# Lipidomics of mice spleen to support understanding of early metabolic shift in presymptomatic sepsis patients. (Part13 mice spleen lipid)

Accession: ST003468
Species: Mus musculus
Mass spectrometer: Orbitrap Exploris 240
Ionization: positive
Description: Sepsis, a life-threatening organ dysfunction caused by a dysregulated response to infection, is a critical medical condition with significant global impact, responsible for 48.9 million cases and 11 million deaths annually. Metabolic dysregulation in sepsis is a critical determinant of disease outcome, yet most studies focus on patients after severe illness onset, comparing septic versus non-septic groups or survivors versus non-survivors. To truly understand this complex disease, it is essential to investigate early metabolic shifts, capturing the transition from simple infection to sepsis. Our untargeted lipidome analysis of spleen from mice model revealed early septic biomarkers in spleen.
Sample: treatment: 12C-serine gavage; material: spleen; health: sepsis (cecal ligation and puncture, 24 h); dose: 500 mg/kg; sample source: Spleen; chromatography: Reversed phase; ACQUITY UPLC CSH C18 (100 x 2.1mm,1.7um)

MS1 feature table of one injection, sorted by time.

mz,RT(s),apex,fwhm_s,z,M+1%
202.653,588,2.9e5,9,-,-
242.121,588,2.6e5,70,-,-
892.542,588,2.6e5,15,-,-
476.306,588,2.4e5,25,-,-
962.539,588,2.3e5,7,-,-
936.567,588,2.3e5,10,-,-
925.271,589,1.7e6,12,-,-
1132.201,589,3.1e5,11,-,-
868.653,589,3.0e5,10,-,-
512.416,589,2.6e5,6,-,-
994.558,589,2.6e5,10,-,-
829.576,589,2.5e5,9,-,-
970.568,589,2.2e5,8,-,-
883.688,590,3.5e5,9,-,-
870.551,590,3.0e5,14,-,-
482.493,590,3.0e5,9,-,-
846.638,590,2.7e5,4,-,-
950.249,591,2.1e6,9,1,88
890.282,591,1.2e6,9,1,79
927.270,591,7.8e5,11,-,-
941.232,591,4.1e5,7,-,-
902.136,591,4.0e5,9,1,61
816.541,591,2.5e5,11,-,-
936.233,591,2.5e6,9,-,-
877.159,591,6.7e5,8,1,81
858.599,591,5.6e5,9,1,55
921.203,591,3.8e5,8,-,-
796.575,591,3.0e5,20,-,-
915.117,592,1.5e6,9,1,85
818.567,592,5.5e5,10,-,-
920.201,592,3.5e5,11,-,-
899.139,593,7.0e5,10,-,-
909.202,593,2.2e5,6,1,86
937.235,593,2.2e6,9,1,93
900.135,593,6.8e5,8,1,86
693.527,593,6.3e5,11,-,-
954.247,593,4.6e5,10,1,52
702.544,593,3.2e5,15,-,-
412.778,594,2.3e5,7,-,-
1086.247,595,2.2e5,10,-,-
692.523,595,1.6e6,11,-,-
809.654,595,7.1e5,11,-,-
819.573,595,2.6e5,11,-,-
1072.234,596,3.9e5,9,1,98
1048.202,597,4.2e5,11,-,-
852.249,597,3.3e5,21,1,64
815.215,597,5.6e5,9,1,74
1100.267,597,4.6e5,10,1,97
739.548,597,3.5e5,17,1,49
1087.249,597,2.3e5,9,1,87
798.630,599,2.3e5,13,-,-
796.621,602,1.4e6,20,1,51
782.608,603,3.5e5,13,1,45
750.544,605,1.4e6,13,1,49
1002.246,605,5.1e5,11,1,96
733.623,605,4.4e5,12,1,40
1058.311,606,4.5e5,9,1,99
1056.626,606,2.3e5,15,-,-
760.238,607,6.4e5,11,1,67
1032.277,607,2.5e5,11,-,-
728.557,608,2.5e5,11,1,45
586.520,609,3.1e5,9,1,44
816.577,609,2.1e5,11,1,54
748.586,609,1.6e6,12,1,52
768.554,609,5.9e5,10,1,49
967.211,610,3.6e5,7,1,63
794.607,611,1.1e6,11,1,50
1005.167,611,1.1e6,9,1,80
726.543,611,1.0e6,11,1,45
412.778,611,2.8e5,10,-,-
989.186,611,2.7e5,10,-,-
388.254,611,2.5e5,44,-,-
1027.285,611,1.2e6,9,1,93
1026.283,611,1.2e6,9,-,-
1040.300,611,1.0e6,10,1,91
824.557,611,8.0e5,9,1,55
728.604,611,5.1e5,10,1,50
564.535,611,4.0e5,9,1,49
991.187,611,3.8e5,9,1,70
990.192,611,3.7e5,9,-,-
938.538,611,2.7e5,10,1,52
1025.260,611,2.3e5,8,-,-
1011.249,611,2.3e5,9,-,-
927.251,611,2.3e5,6,-,-
969.208,612,2.9e5,8,1,48
870.553,613,6.0e5,11,1,48
790.613,613,4.8e5,9,1,28
834.599,613,3.9e5,15,1,45
876.572,613,3.4e5,8,1,36
740.518,615,3.8e5,14,1,49
1072.234,617,7.3e5,11,1,96
863.636,618,4.3e5,12,-,-
1076.232,618,2.4e5,9,1,50
728.230,618,5.6e5,9,1,68
214.918,618,2.2e5,41,-,-
1086.249,619,3.3e5,10,1,106
1100.266,620,1.5e6,10,1,102
1074.234,620,7.0e5,9,1,64
862.632,620,6.9e5,16,-,-
777.564,620,2.1e5,15,-,-
288.922,624,2.7e5,16,-,-
1104.171,624,7.4e5,8,-,-
804.284,624,4.5e5,8,-,-
802.284,625,8.4e5,10,-,-
1164.230,625,2.7e5,5,-,-
1105.171,626,8.7e5,10,1,90
839.173,626,4.6e5,7,-,-
282.905,626,2.9e5,41,-,-
855.149,626,1.9e6,8,1,75
841.172,626,4.3e5,7,-,-
805.284,626,3.3e5,5,-,-
955.282,626,3.1e5,7,1,95
775.604,626,2.3e5,5,-,-
1134.201,626,2.3e5,5,-,-
803.286,627,6.3e5,9,-,-
982.313,627,4.3e5,7,1,87
849.236,627,3.9e5,4,-,-
762.235,627,3.4e5,4,-,-
891.215,627,2.2e5,4,-,-
759.569,627,2.1e5,5,-,-
840.217,628,1.3e6,10,-,-
891.283,628,9.2e5,5,1,66
890.283,628,8.5e5,7,-,-
1160.233,628,5.7e5,8,1,104
820.584,628,4.9e5,8,-,-
840.173,628,4.5e5,6,-,-
954.281,628,2.9e5,5,-,-
876.267,628,2.4e6,7,1,84
1032.316,628,8.1e5,11,-,-
508.582,628,5.5e5,10,-,-
222.113,628,3.0e5,61,-,-
228.105,628,2.6e5,15,-,-
812.518,629,7.7e5,14,-,-
760.237,629,7.0e5,10,-,-
927.252,629,5.6e5,7,1,88
744.260,629,5.4e5,10,-,-
570.457,629,4.0e5,6,-,-
357.067,629,3.4e5,4,-,-
1025.300,630,1.2e6,13,-,-
966.248,630,7.5e5,4,-,-
880.265,630,6.2e5,8,-,-
227.449,630,3.6e5,5,-,-
1031.316,630,2.1e6,10,-,-
1039.314,630,1.3e6,12,-,-
745.622,630,1.3e6,12,1,46
874.488,630,8.6e5,12,-,-
1045.332,630,6.8e5,10,-,-
360.029,630,5.2e5,12,-,-
371.241,630,4.9e5,7,-,-
999.153,631,2.1e6,10,-,-
445.120,631,7.4e5,10,-,-
1000.112,631,7.3e5,6,-,-
1013.305,631,7.3e5,12,-,-
1002.150,631,6.9e5,6,-,-
249.576,631,6.0e5,11,-,-
355.070,632,2.0e6,10,-,-
807.509,632,6.7e5,8,-,-
225.043,632,6.6e5,5,-,-
842.647,632,6.5e5,6,-,-
627.535,632,5.6e5,7,-,-
249.568,632,4.7e5,11,-,-
794.609,632,4.5e5,7,-,-
281.051,632,3.6e5,6,-,-
1020.220,632,2.4e6,10,-,-
299.062,632,1.8e6,10,-,-
268.978,632,1.3e6,9,-,-
285.010,632,1.0e6,10,-,-
852.508,632,9.2e5,10,1,53
967.252,632,6.8e5,7,-,-
983.265,632,5.4e5,8,-,-
628.195,632,5.1e5,6,-,-
250.325,632,4.0e5,7,-,-
1043.337,633,2.5e6,11,1,57
1000.151,633,2.2e6,11,1,64
203.086,633,1.8e6,11,-,-
963.251,633,1.6e6,8,1,94
371.101,633,9.6e5,21,-,-
308.026,633,8.0e5,10,-,-
1001.398,633,7.4e5,9,-,-
1012.304,633,6.8e5,12,-,-
249.826,633,5.4e5,10,-,-
851.523,633,5.1e5,8,-,-
1000.178,634,2.0e6,8,1,53
1014.304,634,8.3e5,12,-,-
429.089,634,6.8e5,8,-,-
356.070,634,6.5e5,12,-,-
607.391,634,5.4e5,4,-,-
250.075,634,5.2e5,10,-,-
297.082,634,4.7e5,6,-,-
1400.106,634,4.5e5,3,-,-
806.503,634,1.4e6,8,-,-
778.589,634,1.4e6,9,1,64
841.644,634,1.2e6,9,-,-
1403.003,634,1.1e6,7,-,-
1431.002,634,7.3e5,5,1,101
704.413,634,7.3e5,11,-,-
1414.008,634,7.3e5,7,-,-
1024.218,634,6.6e5,8,-,-
1399.879,634,6.6e5,3,-,-
749.549,634,6.0e5,9,-,-
665.497,634,5.9e5,7,-,-
227.452,634,5.4e5,10,-,-
792.604,634,4.5e5,8,-,-
1428.024,634,4.5e5,8,-,-
249.819,634,3.5e5,10,-,-
482.405,634,3.4e5,3,-,-
1363.856,635,2.0e6,8,-,-
359.028,635,1.9e6,10,-,-
848.506,635,9.5e5,10,1,55
748.544,635,6.5e5,11,-,-
784.530,635,4.9e5,7,-,-
1384.972,636,2.0e6,8,1,109
1413.006,636,6.9e5,5,-,-
1325.897,636,6.7e5,4,-,-
1049.200,636,5.1e5,6,-,-
1427.022,636,3.9e5,7,-,-
304.300,636,3.8e5,5,-,-
344.227,636,3.5e5,6,-,-
749.589,637,1.7e6,12,1,23
1364.861,638,2.0e6,7,1,44
798.629,638,8.0e5,12,-,-
926.262,638,4.3e5,10,-,-
388.255,638,3.9e5,7,-,-
721.507,638,2.0e6,10,-,-
667.469,638,2.8e5,3,-,-
816.550,639,4.1e5,8,1,53
616.464,639,2.4e5,6,-,-
274.274,639,2.3e5,43,-,-
924.270,639,4.2e5,15,1,81
702.215,639,3.2e5,54,-,-
283.175,639,3.2e5,50,-,-
242.121,639,2.2e5,149,-,-
628.195,640,2.8e5,53,-,-
797.625,641,2.1e6,14,-,-
820.622,641,1.0e6,13,-,-
776.559,641,3.3e5,6,-,-
239.149,641,3.2e5,7,-,-
818.602,641,2.2e5,5,-,-
537.535,642,3.3e5,12,-,-
821.626,643,5.4e5,14,-,-
1013.263,645,4.4e5,11,1,93
540.535,645,7.0e5,11,1,42
1042.305,645,3.3e5,9,1,69
1012.262,647,4.5e5,11,-,-
744.591,647,6.4e5,13,1,43
822.637,655,2.6e6,14,-,-
839.217,655,2.5e5,11,1,35
775.604,656,7.4e5,23,-,-
862.251,656,5.8e5,10,1,75
824.648,656,3.5e5,14,-,-
823.641,658,1.4e6,15,-,-
742.573,658,8.0e5,13,1,40
766.536,658,7.9e5,11,1,46
838.218,658,5.7e5,10,-,-
910.217,658,2.3e5,9,1,72
788.518,658,2.1e5,12,-,-
1041.324,658,2.1e5,19,-,-
774.601,659,1.6e6,23,-,-
836.617,659,7.0e5,12,1,58
1104.174,659,2.4e5,15,1,106
771.572,660,3.7e5,16,-,-
794.607,661,6.5e5,12,1,49
834.599,663,3.0e5,12,-,-
790.508,663,2.6e5,11,1,43
774.541,664,7.0e5,12,1,51
825.650,664,2.3e5,12,1,55
222.112,664,2.2e5,145,-,-
878.245,665,5.4e5,11,1,75
798.541,665,4.5e5,11,1,55
796.524,665,2.3e5,9,1,50
371.240,665,3.8e5,17,1,24
784.561,665,2.7e5,12,1,47
768.589,666,1.3e6,13,1,45
670.188,668,2.0e6,9,1,62
776.251,668,2.1e5,8,1,58
774.252,670,4.0e5,11,1,77
802.575,670,2.2e5,13,-,-
830.559,670,2.2e5,13,-,-
968.205,670,7.1e5,11,1,89
1072.235,670,5.4e5,25,1,91
1103.266,670,5.3e5,23,-,-
800.617,670,2.9e5,28,-,-
782.569,671,2.5e5,15,-,-
1100.266,672,8.5e5,23,1,96
1104.263,672,3.2e5,22,1,55
1086.250,672,2.5e5,23,1,93
1044.204,673,2.5e6,26,1,98
838.632,677,1.4e6,21,1,54
824.616,678,6.7e5,13,1,50
778.573,680,1.7e6,28,1,52
819.193,685,2.8e5,11,-,-
864.251,686,5.5e5,12,-,-
817.193,686,3.7e5,11,-,-
712.289,687,1.6e6,10,1,66
855.150,687,6.0e5,11,1,75
818.195,687,3.3e5,11,-,-
865.250,689,3.1e5,11,1,50
282.905,689,3.0e5,152,-,-
862.251,690,8.9e5,11,1,78
773.625,692,1.2e6,19,-,-
1058.256,694,2.5e5,13,1,98
772.622,695,2.4e6,19,-,-
754.575,695,8.7e5,12,1,44
774.630,695,3.2e5,17,-,-
984.237,697,7.7e5,11,1,91
864.648,697,3.6e5,17,1,56
988.235,699,2.2e5,12,1,44
774.253,700,3.1e5,20,1,78
766.612,700,2.1e5,18,-,-
822.638,701,7.0e5,17,1,55
708.512,704,1.1e6,17,1,51
704.550,704,2.5e5,13,-,-
663.454,705,1.8e6,13,1,48
800.617,706,6.3e5,15,1,50
1100.267,706,5.6e5,19,1,97
702.544,707,2.3e6,15,1,44
722.529,707,6.0e5,16,1,58
794.569,708,1.3e6,11,1,48
1048.202,708,6.1e5,17,-,-
1072.235,708,3.5e5,18,-,-
780.590,708,4.6e5,16,-,-
1044.204,709,1.7e6,17,1,97
1073.236,710,3.7e5,16,1,94
1047.203,710,1.1e6,17,-,-
1049.204,710,2.9e5,17,1,45
781.593,711,2.3e5,17,1,22
792.552,711,2.1e5,10,1,57
1135.255,716,2.3e5,11,1,113
371.240,718,2.1e5,29,1,20
774.540,719,1.0e6,12,1,46
858.494,719,2.5e5,13,1,50
796.524,720,3.1e5,12,1,54
790.508,720,3.1e5,12,-,-
812.617,720,2.2e5,16,1,54
788.269,722,4.6e5,11,1,76
785.653,724,1.5e6,14,-,-
799.640,724,2.2e5,18,-,-
786.656,726,7.8e5,14,1,28
778.575,727,2.3e6,13,1,51
800.556,727,2.2e5,13,-,-
1040.299,728,5.2e5,14,1,97
728.559,728,5.2e5,24,-,-
1012.268,728,1.4e6,11,1,93
848.654,728,3.8e5,13,1,70
1005.167,728,3.4e5,12,-,-
774.629,728,2.2e5,16,-,-
1027.283,729,4.8e5,11,1,90
782.570,729,4.7e5,13,1,55
1026.281,729,4.6e5,12,-,-
1007.165,729,3.4e5,11,1,62
1043.298,729,2.8e5,13,-,-
704.559,729,2.7e5,17,1,42
729.562,730,2.4e5,24,1,32
1006.167,731,3.4e5,11,-,-
908.239,732,1.2e6,11,1,90
784.582,732,4.8e5,15,1,47
1046.203,734,1.8e6,13,1,70
1100.266,736,7.4e5,12,1,91
1072.234,736,3.8e5,11,1,95
1044.204,736,1.9e6,13,1,96
740.266,738,6.1e5,11,1,67
214.918,738,2.7e5,149,-,-
610.221,739,8.9e5,11,1,62
1134.254,740,4.8e5,12,1,103
1191.316,740,3.3e5,12,1,90
1190.316,742,3.0e5,13,-,-
834.259,747,3.2e5,15,1,76
668.263,752,1.0e6,10,1,61
425.311,752,2.2e5,10,-,-
776.558,752,2.2e5,13,1,64
938.282,754,3.0e5,13,1,95
728.559,754,1.3e6,12,1,44
933.324,754,6.4e5,11,-,-
815.212,754,3.5e5,10,1,77
1072.234,754,3.0e5,10,-,-
299.062,754,2.9e5,11,-,-
671.262,754,2.2e5,9,-,-
754.575,755,2.3e6,13,1,52
202.078,755,1.3e6,15,1,11
1101.266,755,5.4e5,11,1,95
203.086,755,2.2e5,16,-,-
934.335,756,8.2e5,11,1,68
894.182,756,2.7e5,11,-,-
894.204,756,2.7e5,11,-,-
895.619,756,2.3e5,9,1,65
833.651,756,8.5e5,13,1,50
355.070,756,3.3e5,11,1,31
745.548,756,2.1e5,5,-,-
948.361,757,1.6e6,12,1,84
894.413,757,2.6e5,10,-,-
937.338,757,2.4e5,11,1,59
268.978,757,2.2e5,9,-,-
1100.266,758,5.6e5,11,-,-
919.309,758,3.6e5,11,-,-
810.599,758,5.9e5,26,-,-
1073.238,758,3.6e5,11,1,89
914.232,758,3.3e5,12,1,83
936.333,759,4.0e5,6,-,-
785.653,760,1.1e6,14,1,47
966.301,760,6.9e5,11,1,56
